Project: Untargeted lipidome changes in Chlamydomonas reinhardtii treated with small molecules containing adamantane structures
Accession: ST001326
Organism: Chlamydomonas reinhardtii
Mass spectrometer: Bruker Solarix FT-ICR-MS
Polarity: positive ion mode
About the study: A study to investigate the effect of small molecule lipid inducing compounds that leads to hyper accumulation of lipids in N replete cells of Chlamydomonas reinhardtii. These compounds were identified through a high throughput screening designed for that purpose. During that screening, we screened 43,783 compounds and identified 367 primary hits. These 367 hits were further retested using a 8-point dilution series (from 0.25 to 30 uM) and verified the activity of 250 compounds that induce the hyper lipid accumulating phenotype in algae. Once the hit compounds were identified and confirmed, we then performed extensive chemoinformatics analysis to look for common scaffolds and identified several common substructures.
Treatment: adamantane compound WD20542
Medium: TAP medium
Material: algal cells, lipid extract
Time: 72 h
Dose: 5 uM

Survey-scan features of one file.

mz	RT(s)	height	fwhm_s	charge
1936.352	1912	5.6e6	7	-
764.579	1912	2.0e6	11	-
1928.023	1914	4.1e6	7	-
763.605	1916	2.2e6	7	-
802.570	1918	3.5e6	7	-
645.887	1918	2.5e6	3	-
734.536	1918	2.1e6	10	-
646.356	1918	2.1e6	5	-
803.514	1918	2.0e6	160	-
645.422	1918	1.9e6	3	-
803.606	1921	3.4e6	126	-
1932.149	1923	5.1e6	22	-
645.932	1923	2.8e6	2	-
764.598	1923	2.5e6	5	-
1927.992	1924	4.1e6	21	-
776.590	1924	2.1e6	22	1
646.381	1925	2.0e6	8	-
1936.322	1926	6.0e6	21	-
802.630	1926	4.3e6	12	-
1940.516	1927	4.5e6	23	-
1944.728	1928	2.9e6	22	-
750.579	1928	3.5e6	31	-
724.567	1928	3.3e6	216	-
764.550	1930	2.1e6	11	-
737.593	1932	3.6e6	67	-
750.571	1932	3.2e6	5	-
1923.853	1934	3.0e6	21	-
645.965	1934	2.2e6	2	-
762.542	1935	3.5e6	33	-
736.590	1938	6.7e6	72	-
802.629	1938	4.4e6	37	-
1923.873	1940	2.8e6	4	-
1936.342	1940	5.6e6	4	-
1927.967	1942	4.1e6	11	-
1940.536	1942	4.4e6	5	-
645.944	1942	2.5e6	6	-
646.409	1942	2.1e6	4	-
645.477	1942	2.0e6	5	-
1923.830	1945	2.8e6	11	-
1944.700	1946	2.9e6	17	-
764.588	1946	2.3e6	19	-
802.602	1948	4.5e6	59	-
764.553	1949	2.3e6	25	-
645.990	1952	2.3e6	2	-
646.458	1952	1.9e6	8	-
776.590	1953	2.6e6	70	-
1936.286	1955	5.6e6	7	-
751.579	1955	2.4e6	48	-
1936.295	1958	5.6e6	16	-
1932.137	1958	5.1e6	5	-
802.570	1959	3.0e6	11	-
1927.941	1959	4.2e6	9	-
1936.267	1961	5.8e6	6	-
1923.825	1961	2.9e6	17	-
764.617	1962	2.0e6	7	-
646.033	1963	2.2e6	3	-
645.977	1967	3.1e6	3	-
646.440	1967	2.3e6	5	-
645.512	1967	2.3e6	3	-
1932.113	1967	5.0e6	11	-
1944.693	1967	2.8e6	11	-
764.617	1967	2.5e6	4	-
763.579	1968	1.9e6	32	-
750.543	1970	2.7e6	96	-
1932.070	1974	5.1e6	12	-
1927.913	1974	4.2e6	12	-
802.629	1974	2.9e6	51	-
1944.648	1975	2.8e6	12	-
750.497	1975	2.3e6	182	-
1936.245	1979	5.6e6	12	-
646.018	1979	2.4e6	9	-
734.550	1979	1.9e6	18	-
751.584	1984	1.9e6	5	-
1923.772	1991	2.8e6	7	-
1932.069	1991	5.0e6	7	-
738.605	1991	2.8e6	7	-
1940.437	1992	4.4e6	7	-
1927.912	1992	4.1e6	7	-
750.604	1992	2.0e6	5	-
751.580	1997	2.1e6	72	-
750.577	2001	4.0e6	109	-
788.845	2002	2.7e6	6	1
646.413	2003	1.9e6	9	-
1936.249	2004	5.8e6	23	-
1923.776	2005	2.9e6	23	-
1944.656	2007	3.0e6	21	-
645.467	2007	2.0e6	4	-
750.543	2009	2.4e6	3	-
751.573	2009	2.0e6	5	-
1932.073	2011	5.1e6	23	-
762.576	2015	2.0e6	25	-
734.550	2018	1.9e6	38	-
645.485	2019	2.2e6	7	2
739.609	2021	2.6e6	7	-
646.033	2021	2.7e6	8	-
646.020	2022	1.9e6	5	-
645.500	2023	1.9e6	4	-
646.441	2023	1.9e6	4	-
1932.073	2024	4.9e6	4	-
765.560	2025	3.6e6	13	-
736.591	2027	2.8e6	11	-
1940.415	2030	4.6e6	19	-
1944.626	2030	2.9e6	19	-
646.413	2030	2.0e6	5	-
724.544	2031	2.4e6	9	-
1936.222	2035	5.6e6	19	-
1940.394	2037	4.5e6	16	-
1927.868	2037	4.3e6	16	-
1936.199	2038	5.8e6	16	-
1932.024	2038	5.2e6	16	-
645.999	2038	2.5e6	9	-
645.533	2038	1.9e6	3	2
766.597	2039	2.6e6	27	-
1944.599	2041	2.9e6	15	-
1932.045	2042	5.1e6	16	-
645.934	2046	2.8e6	5	-
646.400	2048	2.1e6	5	-
737.552	2051	2.7e6	11	-
724.545	2052	2.6e6	20	-
750.579	2053	2.6e6	12	-
645.920	2054	2.8e6	4	-
646.384	2054	2.0e6	6	-
765.556	2057	4.7e6	7	-
823.641	2057	2.2e6	29	-
786.574	2059	3.0e6	13	-
764.470	2061	2.6e6	49	-
645.459	2063	2.2e6	2	2
766.593	2065	3.8e6	31	-
822.591	2065	2.9e6	118	-
1940.424	2066	4.5e6	28	-
822.642	2066	3.4e6	148	-
736.550	2067	3.9e6	7	-
724.544	2067	2.1e6	8	1
764.393	2068	1.9e6	17	-
764.433	2069	2.4e6	9	-
750.586	2071	1.9e6	29	-
822.541	2073	2.2e6	151	-
738.453	2073	4.3e6	5	-
1944.628	2075	2.9e6	41	-
382.308	2077	2.6e6	134	-
646.536	2077	2.2e6	5	-
738.463	2077	4.1e6	6	-
764.703	2078	2.0e6	12	-
1923.751	2079	2.9e6	41	-
766.514	2080	2.1e6	140	-
764.681	2081	2.4e6	8	-
1936.223	2081	5.6e6	39	-
1932.042	2081	5.2e6	30	-
738.452	2083	4.4e6	6	-
765.551	2083	5.9e6	100	-
382.289	2085	7.1e6	146	2
1927.891	2086	4.2e6	39	-
760.570	2087	1.9e6	10	-
823.643	2090	3.2e6	37	-
766.607	2091	3.7e6	35	-
1940.361	2092	4.6e6	15	-
1936.171	2094	5.7e6	15	-
822.619	2094	2.5e6	5	-
823.666	2097	3.0e6	8	-
760.552	2098	2.4e6	27	-
741.595	2098	2.2e6	114	-
739.459	2098	2.2e6	50	-
1923.704	2100	3.0e6	15	-
398.305	2102	3.2e6	140	-
370.286	2102	2.5e6	135	-
1944.584	2102	2.8e6	8	-
766.593	2104	3.6e6	17	-
1923.741	2104	2.9e6	7	-
738.452	2106	5.7e6	24	-
1944.610	2106	2.8e6	7	-
796.579	2107	7.0e6	112	-
246.196	2108	3.3e6	124	3
246.203	2108	2.0e6	122	-
764.483	2108	1.9e6	9	-
646.216	2108	2.0e6	5	-
184.649	2109	2.1e6	122	-
1936.250	2110	5.6e6	5	-
823.615	2110	2.9e6	120	-
1940.446	2110	4.4e6	5	-
1944.654	2110	2.8e6	5	-
760.553	2114	2.6e6	29	-
822.618	2114	2.4e6	9	-
369.316	2114	1.9e6	108	-
1932.047	2114	5.0e6	4	-
1932.020	2115	5.2e6	7	-
1944.596	2115	2.9e6	15	-
760.569	2115	2.4e6	16	-
740.507	2116	5.8e6	130	-
1936.194	2119	5.7e6	7	-
1927.863	2120	4.1e6	7	-
797.582	2120	3.5e6	113	1
797.538	2120	3.2e6	136	-
823.666	2120	3.1e6	45	-
369.801	2120	4.2e6	123	-
766.605	2120	3.2e6	20	-
738.452	2121	5.4e6	17	-
764.471	2121	2.8e6	10	-
645.855	2121	2.6e6	5	-
1940.390	2122	4.5e6	15	-
822.619	2122	2.6e6	7	-
796.535	2122	6.1e6	146	-
796.601	2122	4.4e6	10	-
786.572	2122	2.6e6	4	-
712.545	2124	3.1e6	28	-
645.810	2124	3.0e6	6	-
646.277	2124	2.4e6	6	-
1944.637	2124	2.7e6	8	-
645.346	2125	2.2e6	6	-
1927.878	2128	4.2e6	3	-
764.432	2128	1.9e6	13	-
1927.950	2132	4.1e6	19	-
766.592	2132	2.9e6	5	-
739.466	2134	1.9e6	14	-
1923.791	2136	3.0e6	9	-
739.455	2136	2.0e6	5	-
1940.485	2137	4.5e6	13	-
1944.682	2140	2.9e6	15	-
764.470	2141	2.0e6	21	-
823.643	2142	2.6e6	19	-
797.604	2142	2.4e6	5	-
1923.822	2143	2.8e6	13	-
713.548	2143	2.4e6	27	-
797.630	2144	5.0e6	95	-
766.593	2144	2.4e6	11	-
1944.704	2146	2.7e6	5	-
645.783	2146	2.4e6	5	-
646.251	2146	1.9e6	7	-
645.320	2146	1.9e6	7	-
1932.107	2146	5.1e6	19	-
1936.260	2149	5.6e6	5	-
1940.460	2150	4.4e6	5	-
760.566	2150	2.1e6	9	-
645.876	2152	2.9e6	3	-
739.465	2152	1.9e6	80	-
645.908	2152	2.1e6	4	-
766.592	2154	2.5e6	6	-
1944.712	2156	2.9e6	5	-
1932.112	2158	5.1e6	13	-
766.602	2158	2.5e6	14	-
760.552	2158	2.2e6	33	-
823.640	2160	2.2e6	7	-
1927.956	2161	4.2e6	13	-
822.620	2162	2.0e6	7	-
1923.818	2162	3.0e6	13	-
712.545	2163	6.2e6	42	-
736.552	2164	2.5e6	15	-
646.276	2164	2.0e6	5	-
1940.474	2164	4.3e6	7	-
740.587	2168	7.1e6	49	-
797.629	2168	4.1e6	60	-
645.839	2168	2.8e6	8	-
1944.702	2168	2.8e6	13	-
713.571	2170	3.3e6	112	-
1944.667	2170	2.7e6	7	-
1936.296	2173	5.6e6	13	-
1932.122	2173	5.3e6	13	-
736.550	2174	2.2e6	5	1
712.568	2174	7.1e6	116	-
823.641	2175	2.8e6	27	1
713.548	2176	3.1e6	39	1
1940.490	2177	4.4e6	13	-
1927.954	2179	4.2e6	10	-
646.137	2180	2.7e6	8	-
645.671	2180	2.1e6	5	-
712.544	2183	6.3e6	20	-
712.494	2184	3.4e6	142	1
1936.307	2186	5.6e6	4	-
1927.975	2187	4.0e6	4	-
646.073	2188	2.1e6	3	-
712.592	2189	3.1e6	132	-
736.549	2191	2.1e6	11	-
797.601	2192	1.9e6	3	-
646.056	2196	2.4e6	6	-
1944.685	2200	2.9e6	21	-
797.654	2200	2.2e6	7	-
823.664	2202	2.3e6	44	-
646.177	2202	2.0e6	3	-
1923.810	2202	3.0e6	21	-
1923.852	2203	3.0e6	21	-
1940.472	2204	4.7e6	21	-
1927.949	2204	4.2e6	21	-
646.163	2206	2.3e6	4	-
1932.112	2209	5.1e6	25	-
736.551	2212	2.0e6	7	-
1940.516	2216	4.5e6	21	-
646.072	2216	2.7e6	6	-
796.582	2220	2.2e6	5	-
645.529	2221	2.0e6	5	2
1932.153	2222	5.1e6	12	-
1936.364	2224	5.6e6	3	-
1940.536	2227	4.6e6	23	-
646.129	2228	2.6e6	5	-
713.548	2228	2.0e6	16	-
739.608	2229	5.3e6	51	-
796.651	2229	2.9e6	5	-
1923.874	2231	3.0e6	23	-
1928.022	2240	4.2e6	15	-
764.617	2243	3.2e6	5	-
646.570	2243	2.0e6	7	-
712.565	2244	4.3e6	45	-
646.103	2244	2.8e6	9	-
645.636	2244	2.0e6	9	-
1944.748	2245	2.8e6	23	-
796.650	2247	2.2e6	9	-
645.579	2248	2.0e6	5	-
1936.383	2250	5.6e6	5	-
804.525	2250	1.9e6	168	-
804.618	2251	3.5e6	122	-
1944.788	2251	2.8e6	5	-
1940.577	2251	4.4e6	5	-
804.645	2253	2.1e6	4	-
1923.889	2256	3.1e6	21	-
1944.773	2256	3.0e6	28	-
739.548	2259	5.0e6	9	-
1932.192	2260	5.3e6	28	-
1928.039	2260	4.2e6	35	-
645.579	2261	2.1e6	4	-
736.552	2264	1.9e6	11	1
1940.555	2266	4.6e6	20	-
796.650	2266	1.9e6	9	-
646.129	2267	2.9e6	6	-
646.478	2269	2.1e6	5	-
1936.366	2270	5.8e6	15	-
764.615	2271	2.9e6	6	-
646.100	2273	2.0e6	5	-
739.582	2277	5.5e6	33	-
1940.570	2278	4.5e6	7	-
764.617	2278	2.1e6	18	-
1936.375	2279	5.6e6	7	-
646.054	2284	1.9e6	8	-
764.755	2284	1.9e6	5	-
646.507	2289	2.2e6	3	-
739.549	2291	3.2e6	51	-
1923.876	2293	3.0e6	37	-
739.573	2294	3.8e6	9	-
1944.766	2295	2.8e6	20	-
1932.185	2295	5.2e6	17	-
804.644	2297	1.9e6	55	-
1940.552	2299	4.6e6	27	-
796.624	2299	2.1e6	33	-
1936.358	2299	5.8e6	27	-
1928.016	2300	4.1e6	37	-
646.484	2302	2.2e6	8	-
739.576	2310	3.4e6	22	-
1932.185	2311	5.0e6	7	-
1932.145	2312	5.1e6	12	-
764.584	2317	2.1e6	8	-
1940.516	2319	4.5e6	11	-
1944.732	2321	2.8e6	13	-
764.593	2321	2.5e6	5	-
1940.497	2327	4.5e6	27	-
764.587	2327	3.0e6	15	-
739.581	2329	2.8e6	59	-
646.337	2332	1.9e6	4	-
1932.128	2340	5.2e6	41	-
645.337	2342	2.3e6	5	-
645.846	2347	1.9e6	5	-
1936.280	2347	5.9e6	8	-
1927.949	2347	4.1e6	8	-
738.577	2353	4.4e6	29	-
1923.835	2355	2.9e6	37	-
1944.688	2360	3.0e6	22	-
1940.491	2361	4.5e6	8	-
645.990	2361	2.3e6	7	-
1936.306	2362	5.7e6	37	-
645.498	2363	2.0e6	3	-
646.430	2363	1.9e6	3	-
1940.461	2367	4.6e6	11	-
1927.931	2367	4.2e6	5	-
764.584	2368	1.9e6	7	-
1932.090	2370	5.3e6	11	-
1927.951	2376	4.1e6	9	-
1936.283	2376	5.8e6	9	-
646.017	2376	2.5e6	5	2
738.579	2381	3.3e6	37	-
645.976	2382	2.1e6	11	-
1932.153	2387	5.1e6	10	-
1927.998	2388	4.2e6	8	-
1944.732	2388	2.9e6	9	-
1936.309	2392	5.6e6	14	-
1940.502	2394	4.5e6	14	-
1923.837	2396	2.8e6	14	-
645.519	2396	2.1e6	4	-
1936.292	2402	5.8e6	10	-
1927.960	2402	4.2e6	10	-
1944.714	2402	2.7e6	11	-
1923.821	2404	2.9e6	10	-
646.190	2411	2.2e6	4	-
1936.269	2412	5.7e6	5	-
645.271	2414	1.9e6	6	-
1927.911	2417	4.1e6	7	-
738.576	2420	2.3e6	23	-
645.776	2421	2.1e6	9	-
645.671	2424	2.7e6	3	-
1936.271	2432	5.5e6	6	-
1932.097	2434	5.0e6	6	-
1927.940	2434	4.2e6	6	-
1944.661	2436	2.8e6	15	-
645.692	2436	2.8e6	5	-
646.156	2436	2.2e6	8	-
